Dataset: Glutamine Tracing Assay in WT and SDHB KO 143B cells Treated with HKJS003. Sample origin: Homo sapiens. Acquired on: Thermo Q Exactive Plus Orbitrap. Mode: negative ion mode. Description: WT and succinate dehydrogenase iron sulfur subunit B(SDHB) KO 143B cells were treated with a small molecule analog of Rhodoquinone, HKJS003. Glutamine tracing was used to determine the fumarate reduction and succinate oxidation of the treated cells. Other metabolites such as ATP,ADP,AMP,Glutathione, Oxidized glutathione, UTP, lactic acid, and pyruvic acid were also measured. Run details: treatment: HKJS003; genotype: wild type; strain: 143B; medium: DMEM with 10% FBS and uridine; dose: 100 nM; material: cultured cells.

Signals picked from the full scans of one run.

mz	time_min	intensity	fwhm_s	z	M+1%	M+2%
310.090	8.63	1.8e6	13	-	-	-
122.035	8.63	1.4e6	31	-	-	-
82.029	8.63	9.6e5	17	-	-	-
153.065	8.63	6.3e5	6	-	-	-
272.089	8.63	5.6e5	11	1	9	-
306.077	8.63	3.3e7	13	1	6	4
312.090	8.63	2.6e7	13	-	-	-
307.074	8.65	7.2e6	13	-	-	-
313.087	8.65	2.4e6	13	1	13	3
88.039	8.65	1.3e6	18	-	-	-
314.086	8.65	1.1e6	13	1	8	-
130.050	8.65	8.7e5	6	-	-	-
152.059	8.67	9.0e7	7	-	-	-
104.034	8.67	5.3e6	10	-	-	-
148.051	8.67	2.3e6	8	-	-	-
105.065	8.67	1.1e6	6	-	-	-
310.084	8.67	7.8e5	11	-	-	-
151.056	8.70	4.2e6	7	-	-	-
105.031	8.70	5.5e5	13	-	-	-
128.034	8.72	6.2e6	10	1	6	3
149.049	8.72	1.5e6	11	-	-	-
154.063	8.72	7.5e5	8	-	-	-
132.041	8.72	7.4e5	7	-	-	-
173.044	8.72	5.7e5	16	-	-	-
151.062	8.74	1.6e8	13	1	0	1
152.059	8.74	1.0e8	7	-	-	-
146.045	8.74	3.4e7	13	1	8	8
174.040	8.74	2.9e7	11	1	8	23
147.042	8.74	2.0e7	13	-	-	-
133.051	8.74	2.0e7	14	1	1	-
106.068	8.74	1.6e7	13	-	-	-
134.048	8.74	1.5e7	14	-	-	-
107.065	8.74	9.9e6	13	-	-	-
149.055	8.74	7.6e6	13	-	-	-
175.037	8.74	7.5e6	11	1	7	-
214.048	8.74	7.4e6	10	1	6	2
150.058	8.74	7.0e6	10	-	-	-
177.050	8.74	6.7e6	11	-	-	-
178.053	8.74	5.3e6	11	-	-	-
150.052	8.74	4.9e6	13	-	-	-
179.057	8.74	3.4e6	14	-	-	-
178.047	8.74	3.4e6	13	-	-	-
102.055	8.74	3.4e6	13	-	-	-
179.050	8.74	3.1e6	11	-	-	-
129.031	8.74	2.7e6	11	1	7	8
103.052	8.74	2.1e6	11	1	7	12
105.065	8.74	1.3e6	7	-	-	-
131.044	8.74	1.1e6	13	-	-	-
114.018	8.74	7.2e5	18	-	-	-
104.034	8.77	3.7e6	7	-	-	-
177.044	8.77	3.2e6	13	-	-	-
130.086	8.77	3.0e6	141	-	-	-
180.054	8.77	2.1e6	11	-	-	-
180.060	8.77	1.7e6	13	-	-	-
130.050	8.77	1.7e6	7	1	6	-
181.057	8.77	9.7e5	13	-	-	-
131.047	8.77	5.4e5	10	-	-	-
78.958	8.79	4.1e6	6	-	-	-
96.968	8.81	1.2e7	6	-	-	-
157.122	8.81	3.0e6	74	-	-	-
91.029	8.81	1.2e6	8	-	-	-
335.126	8.81	6.1e5	7	1	4	-
334.129	8.82	9.2e5	8	-	-	-
89.023	8.84	3.6e6	138	1	4	-
129.031	8.84	1.3e6	7	-	-	-
136.050	8.84	1.0e6	10	-	-	-
108.019	8.84	7.2e5	10	-	-	-
95.024	8.84	5.4e5	11	-	-	-
136.036	8.86	2.9e6	6	-	-	-
137.040	8.86	2.4e6	6	-	-	-
122.984	8.86	1.5e6	7	-	-	-
96.968	8.89	1.5e7	10	-	-	-
78.958	8.89	7.7e6	6	-	-	-
168.042	8.89	5.2e6	14	1	5	-
95.961	8.89	1.2e6	13	1	9	-
182.058	8.91	1.1e7	14	1	6	-
244.059	8.91	8.2e6	11	1	8	-
228.064	8.91	5.2e6	13	-	-	-
136.043	8.91	5.0e6	10	-	-	-
88.039	8.91	1.8e6	20	-	-	-
152.011	8.91	1.0e6	14	-	-	-
160.061	8.91	9.8e5	11	-	-	-
280.036	8.91	9.5e5	11	1	7	1
92.046	8.91	6.7e5	10	-	-	-
132.029	8.93	1.1e7	10	1	5	3
135.039	8.93	7.1e6	10	-	-	-
133.026	8.93	5.9e6	10	1	6	9
136.036	8.93	4.4e6	6	-	-	-
91.049	8.93	9.8e5	11	-	-	-
80.964	8.93	6.5e5	10	-	-	-
152.046	8.98	5.8e6	4	-	-	-
147.029	8.98	3.8e6	4	-	-	-
171.006	8.98	2.2e6	11	1	5	-
112.039	8.98	1.5e6	11	-	-	-
154.061	8.98	6.0e5	19	-	-	-
106.040	9.00	1.2e7	24	-	-	-
91.029	9.00	1.4e6	13	-	-	-
92.024	9.00	1.1e6	11	-	-	-
190.017	9.03	5.6e5	19	-	-	-
80.964	9.05	6.3e5	6	-	-	-
426.023	9.06	7.5e5	13	-	-	-
152.046	9.08	1.8e7	7	-	-	-
134.035	9.10	4.8e6	14	-	-	-
157.122	9.10	3.0e6	13	-	-	-
129.018	9.10	2.8e6	14	1	6	-
151.042	9.10	8.1e5	11	-	-	-
147.029	9.12	1.2e7	13	1	5	-
121.032	9.12	4.9e6	11	-	-	-
210.028	9.12	4.1e6	11	1	4	-
117.018	9.12	2.1e6	11	1	6	-
150.039	9.12	7.7e5	14	-	-	-
606.075	9.17	3.4e7	13	1	54	14
609.079	9.17	6.2e6	13	1	20	7
134.048	9.17	2.2e6	4	-	-	-
302.534	9.17	1.9e6	11	2	38	-
112.050	9.19	1.0e6	23	-	-	-
168.990	9.24	3.7e6	13	-	-	-
134.048	9.24	1.8e6	12	-	-	-
338.989	9.25	3.1e6	9	1	7	3
268.916	9.27	1.8e6	9	-	-	-
105.037	9.34	6.4e6	13	-	-	-
101.023	9.34	1.7e6	13	1	6	10
107.043	9.34	6.5e5	27	-	-	-
148.023	9.34	6.4e5	13	-	-	-
80.964	9.34	6.3e5	26	-	-	-
149.027	9.34	5.7e5	13	-	-	-
150.030	9.36	1.2e7	13	-	-	-
145.013	9.36	2.5e6	12	1	8	8
106.040	9.41	1.1e7	10	-	-	-
132.056	9.41	2.8e6	50	-	-	-
275.125	9.41	2.7e6	10	1	12	2
280.142	9.41	1.3e6	10	1	6	1
92.024	9.43	1.1e6	29	-	-	-
136.051	9.43	1.0e6	40	-	-	-
116.927	9.46	2.3e6	16	-	-	-
137.027	9.46	1.1e6	4	-	-	-
136.023	9.48	2.7e6	4	-	-	-
194.905	9.48	1.9e6	10	-	-	-
133.013	9.51	1.0e7	6	-	-	-
135.020	9.51	7.3e5	6	-	-	-
229.012	9.51	1.9e6	19	1	6	3
80.964	9.58	6.4e5	26	-	-	-
118.013	9.60	2.2e6	7	-	-	-
134.048	9.60	1.7e6	10	-	-	-
119.016	9.60	1.6e6	7	-	-	-
333.060	9.63	1.9e6	14	1	11	2
292.924	9.63	1.6e6	19	-	-	-
357.000	9.63	6.7e5	17	-	-	-
414.846	9.63	1.3e6	14	-	-	-
512.823	9.63	8.2e5	15	1	6	5
96.968	9.65	4.8e7	13	1	0	1
78.958	9.65	2.1e7	9	-	-	-
137.027	9.65	1.7e7	9	1	1	1
194.946	9.65	1.1e7	19	-	-	-
176.935	9.65	8.6e6	17	-	-	-
259.023	9.65	3.4e6	17	1	7	2
221.060	9.65	3.2e6	13	1	7	6
133.013	9.67	3.3e7	13	1	6	9
136.023	9.67	2.3e7	13	-	-	-
106.040	9.67	1.5e7	10	-	-	-
115.003	9.67	3.6e6	13	1	6	9
83.024	9.67	2.8e6	55	-	-	-
118.013	9.67	2.5e6	7	-	-	-
92.024	9.67	1.3e6	30	-	-	-
82.029	9.67	1.2e6	128	-	-	-
107.024	9.67	1.0e6	56	-	-	-
198.078	9.67	5.4e5	126	-	-	-
125.035	9.67	5.3e5	69	-	-	-
134.048	9.70	1.7e6	45	-	-	-
78.958	9.72	1.9e7	10	-	-	-
133.051	9.72	1.6e6	56	-	-	-
106.040	9.75	1.4e7	10	1	7	2
168.990	9.75	1.1e7	11	1	3	-
107.035	9.75	7.8e6	16	1	4	-
132.056	9.75	3.3e6	33	-	-	-
145.051	9.75	3.3e6	56	-	-	-
131.035	9.75	2.2e6	53	1	7	-
122.035	9.75	1.8e6	56	-	-	-
91.029	9.75	1.8e6	117	-	-	-
157.051	9.75	1.3e6	55	-	-	-
130.040	9.75	1.3e6	55	-	-	-
338.989	9.75	1.3e6	9	1	7	2
163.062	9.75	1.3e6	56	-	-	-
121.051	9.75	1.3e6	56	-	-	-
120.056	9.75	1.2e6	56	-	-	-
266.968	9.75	1.2e6	12	-	-	-
159.067	9.75	1.1e6	55	-	-	-
105.045	9.75	9.8e5	69	-	-	-
186.078	9.75	8.4e5	56	-	-	-
147.067	9.75	8.2e5	70	-	-	-
150.066	9.75	7.6e5	70	-	-	-
216.928	9.75	7.1e5	26	-	-	-
93.008	9.75	7.0e5	48	-	-	-
162.066	9.75	6.6e5	56	-	-	-
149.046	9.75	6.0e5	56	-	-	-
81.044	9.75	5.9e5	133	-	-	-
202.073	9.75	5.9e5	63	-	-	-
161.046	9.75	5.3e5	49	-	-	-
179.055	9.77	7.9e6	13	1	7	-
268.916	9.77	1.2e6	10	-	-	-
108.019	9.77	9.1e5	63	-	-	-
334.880	9.79	9.2e5	22	-	-	-
314.906	9.79	6.6e5	22	-	-	-
196.894	9.82	8.0e6	30	-	-	-
254.913	9.82	1.0e6	16	-	-	-
197.894	9.82	9.2e5	29	1	13	-
96.968	9.84	2.5e7	13	-	-	-
178.884	9.84	1.6e6	33	-	-	-
289.033	9.84	8.1e5	12	1	8	2
505.989	9.91	5.4e6	13	1	19	9
157.122	9.91	3.0e6	22	-	-	-
527.958	9.92	9.1e5	12	1	32	25
184.001	9.96	7.1e5	13	-	-	-
565.048	9.99	2.2e7	13	1	19	5
402.995	10.01	1.5e6	16	1	10	3
282.021	10.01	5.6e5	11	2	20	-
189.051	10.06	5.4e5	14	-	-	-
96.968	10.08	9.8e6	32	-	-	-
157.122	10.13	2.9e6	12	-	-	-
106.040	10.18	1.3e7	9	-	-	-
357.000	10.21	1.0e6	12	1	7	2
259.023	10.23	8.6e6	11	1	7	2
358.948	10.23	1.0e6	12	1	16	2
519.053	10.23	7.0e5	8	1	13	4
303.084	10.28	1.7e6	10	1	13	3
110.035	10.28	6.6e5	127	-	-	-
157.123	10.30	3.1e6	33	-	-	-
184.985	10.35	8.2e5	25	-	-	-
107.035	10.37	8.2e6	58	-	-	-
118.040	10.37	1.6e6	55	1	7	-
171.067	10.37	1.4e6	58	1	11	-
175.062	10.37	1.1e6	55	-	-	-
124.051	10.37	1.0e6	58	-	-	-
90.008	10.37	9.9e5	17	-	-	-
172.062	10.37	8.1e5	7	-	-	-
189.078	10.37	7.4e5	58	-	-	-
187.062	10.37	7.4e5	55	-	-	-
160.051	10.37	7.1e5	41	-	-	-
119.024	10.37	6.4e5	41	-	-	-
173.046	10.37	6.2e5	58	-	-	-
137.035	10.37	6.0e5	59	-	-	-
146.035	10.37	5.9e5	55	-	-	-
133.040	10.37	5.4e5	58	-	-	-
274.873	10.40	5.6e5	54	-	-	-
106.040	10.42	1.0e7	4	-	-	-
168.980	10.49	6.4e5	12	-	-	-
106.040	10.52	1.5e7	10	-	-	-
78.958	10.54	2.2e6	36	-	-	-
194.905	10.57	2.9e6	38	-	-	-
136.051	10.61	1.5e6	58	-	-	-
177.077	10.61	5.7e5	114	-	-	-
116.927	10.64	4.0e6	67	-	-	-
195.905	10.66	5.4e5	33	-	-	-
106.040	10.69	9.6e6	6	-	-	-
616.163	10.81	1.7e6	11	-	-	-
617.160	10.81	1.6e6	11	1	39	11
622.176	10.81	1.5e6	10	1	48	15
621.179	10.81	1.3e6	10	-	-	-
611.146	10.81	5.7e5	12	1	64	27
247.057	10.83	6.4e5	12	1	11	-
96.959	10.88	1.2e7	13	-	-	-
275.018	10.88	7.4e5	19	1	11	-
109.040	10.90	3.9e6	130	-	-	-
132.056	10.90	3.2e6	20	-	-	-
83.024	10.90	2.5e6	74	-	-	-
196.885	10.90	7.7e5	10	-	-	-
99.019	10.90	6.2e5	130	-	-	-
482.962	10.93	3.2e6	13	1	11	3
194.927	10.93	2.1e6	9	-	-	-
98.955	10.93	6.0e5	10	-	-	-
504.930	10.93	5.5e5	14	1	26	16
191.019	11.05	7.5e6	32	1	9	11
195.033	11.05	4.0e6	23	-	-	-
194.029	11.05	2.7e6	31	-	-	-
178.025	11.05	9.9e5	13	-	-	-
111.008	11.05	8.3e5	10	1	12	17
173.008	11.05	7.8e5	13	1	9	11
133.032	11.05	7.0e5	13	-	-	-
115.021	11.05	7.0e5	17	-	-	-
196.036	11.07	4.1e6	38	1	3	-
338.989	11.15	5.1e6	17	1	7	-
106.040	11.27	1.1e7	20	-	-	-
157.123	11.53	2.8e6	29	-	-	-
106.040	11.58	7.5e6	10	-	-	-
375.038	11.70	5.6e5	37	-	-	-
106.040	11.82	7.7e6	28	-	-	-
136.051	11.82	7.1e5	15	-	-	-
579.028	11.88	7.0e5	12	1	18	6
157.122	11.99	2.9e6	9	-	-	-
272.884	12.09	7.9e5	58	-	-	-
136.051	12.14	6.3e5	9	-	-	-
106.040	12.21	7.5e6	7	-	-	-
136.051	12.21	6.6e5	7	-	-	-
136.051	12.33	8.1e5	7	-	-	-
145.097	12.43	2.3e6	20	1	7	-
302.052	12.50	2.2e6	10	1	12	-
325.080	12.50	5.4e5	10	-	-	-
320.063	12.52	4.8e6	10	1	12	2
157.123	12.67	3.1e6	66	-	-	-
153.066	12.74	1.1e6	24	1	9	-
136.051	12.74	9.8e5	14	-	-	-
106.040	12.76	9.9e6	43	-	-	-
93.008	12.76	5.5e5	23	-	-	-
136.051	12.88	1.1e6	7	1	6	-
131.081	12.91	7.5e5	22	-	-	-
173.104	12.93	3.7e6	22	1	7	-
157.122	13.27	3.0e6	14	-	-	-
106.040	13.41	8.2e6	9	-	-	-
136.051	13.41	9.2e5	12	-	-	-
122.035	13.44	1.1e6	36	1	6	-
136.051	13.61	8.7e5	10	-	-	-
136.051	13.73	8.6e5	10	1	8	-
157.123	13.90	3.2e6	38	-	-	-
106.040	13.99	6.8e6	12	-	-	-
136.051	13.99	7.2e5	7	-	-	-
157.123	14.14	3.1e6	20	-	-	-
122.035	14.21	1.5e6	44	1	5	-
136.051	14.21	1.3e6	10	-	-	-
136.051	14.38	9.9e5	6	-	-	-
136.051	14.48	1.0e6	6	-	-	-
106.040	14.69	1.1e7	15	-	-	-
122.035	14.69	1.7e6	20	-	-	-
136.051	14.69	1.2e6	9	-	-	-
136.051	14.94	1.4e6	15	-	-	-
122.035	14.96	1.8e6	6	-	-	-
136.051	15.23	1.5e6	15	1	6	-
106.040	15.25	1.3e7	13	-	-	-
136.051	15.30	1.3e6	7	-	-	-
94.003	15.52	5.5e5	7	-	-	-
106.040	15.54	1.3e7	12	1	6	2
107.035	15.54	6.1e6	71	1	4	-
145.051	15.54	3.0e6	13	1	7	-
122.035	15.54	2.1e6	13	-	-	-
131.035	15.54	2.1e6	13	1	7	23
148.051	15.54	1.9e6	71	-	-	-
136.051	15.54	1.6e6	12	-	-	-
134.035	15.54	1.6e6	13	1	7	-
163.062	15.54	1.4e6	71	1	8	5
157.051	15.54	1.2e6	46	1	8	-
121.051	15.54	1.2e6	71	1	5	-
118.040	15.54	1.2e6	46	-	-	-
107.024	15.54	1.2e6	13	-	-	-
133.051	15.54	1.1e6	78	-	-	-
130.040	15.54	1.1e6	78	-	-	-
171.067	15.54	1.1e6	71	1	10	-
175.062	15.54	9.9e5	13	1	8	-
159.067	15.54	9.8e5	13	1	9	-
108.019	15.54	9.7e5	13	-	-	-
124.051	15.54	9.0e5	70	-	-	-
90.008	15.54	8.9e5	12	-	-	-
93.008	15.54	8.3e5	71	-	-	-
147.067	15.54	8.0e5	46	-	-	-
149.046	15.54	7.2e5	13	-	-	-
162.066	15.54	7.1e5	13	-	-	-
186.078	15.54	7.0e5	12	1	9	-
189.078	15.54	6.7e5	19	1	9	-
187.062	15.54	6.7e5	77	-	-	-
119.024	15.54	6.4e5	46	1	8	-
160.051	15.54	6.2e5	13	-	-	-
161.046	15.54	5.9e5	13	-	-	-
172.062	15.54	5.7e5	46	-	-	-
173.046	15.54	5.6e5	13	-	-	-
202.073	15.54	5.5e5	71	-	-	-
146.035	15.54	5.5e5	12	-	-	-
164.046	15.54	5.4e5	13	-	-	-
136.051	15.66	1.2e6	6	-	-	-
106.040	15.69	1.0e7	10	-	-	-
106.040	15.95	1.3e7	6	-	-	-
136.051	15.95	1.4e6	12	-	-	-
157.123	16.05	3.4e6	58	-	-	-
106.040	16.27	1.0e7	13	-	-	-
136.051	16.27	1.1e6	4	-	-	-
136.051	16.31	1.2e6	7	-	-	-
122.035	16.34	1.9e6	25	-	-	-
